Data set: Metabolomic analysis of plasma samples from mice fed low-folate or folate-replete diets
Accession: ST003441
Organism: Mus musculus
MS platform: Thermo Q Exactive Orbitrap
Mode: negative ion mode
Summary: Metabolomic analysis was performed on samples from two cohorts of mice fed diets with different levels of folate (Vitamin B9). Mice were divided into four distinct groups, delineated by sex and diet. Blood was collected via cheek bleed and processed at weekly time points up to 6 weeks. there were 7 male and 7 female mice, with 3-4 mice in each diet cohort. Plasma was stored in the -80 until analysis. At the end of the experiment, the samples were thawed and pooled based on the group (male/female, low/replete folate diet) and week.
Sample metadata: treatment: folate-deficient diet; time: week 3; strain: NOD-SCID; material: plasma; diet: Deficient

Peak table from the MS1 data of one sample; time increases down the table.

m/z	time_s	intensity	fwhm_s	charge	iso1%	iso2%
229.209	110	2.9e5	10	-	-	-
254.250	110	2.7e5	26	-	-	-
365.271	110	2.5e5	13	-	-	-
235.171	110	2.5e5	23	-	-	-
419.257	110	2.4e5	20	-	-	-
954.590	110	2.0e5	17	-	-	-
587.368	110	2.0e5	20	-	-	-
575.361	110	1.8e5	10	-	-	-
431.318	110	1.6e5	16	-	-	-
265.075	110	1.3e5	7	-	-	-
232.176	110	1.3e5	7	-	-	-
165.129	110	1.2e5	7	-	-	-
269.140	111	4.7e5	8	-	-	-
209.119	111	4.2e5	8	-	-	-
469.366	111	4.2e5	14	-	-	-
484.259	111	4.0e5	21	-	-	-
389.271	111	3.0e5	24	-	-	-
377.201	111	3.0e5	10	-	-	-
263.166	111	2.7e5	8	-	-	-
305.049	111	2.6e5	7	-	-	-
503.301	111	2.5e5	10	-	-	-
240.161	111	2.4e5	8	-	-	-
429.302	111	2.4e5	17	-	-	-
281.124	111	2.3e5	7	-	-	-
393.302	111	2.3e5	14	-	-	-
255.124	111	2.0e5	17	-	-	-
291.037	111	1.8e5	16	-	-	-
254.177	111	1.8e5	7	-	-	-
508.259	111	1.8e5	16	-	-	-
207.140	111	1.6e5	14	-	-	-
433.213	111	1.4e5	8	-	-	-
272.097	111	1.4e5	5	-	-	-
790.544	111	1.4e5	8	-	-	-
496.332	111	1.2e5	8	-	-	-
252.161	112	4.9e5	8	-	-	-
490.295	112	4.4e5	20	-	-	-
570.343	112	4.3e5	22	-	-	-
313.239	112	4.0e5	17	-	-	-
251.129	112	3.6e5	10	-	-	-
566.328	112	3.2e5	24	1	45	-
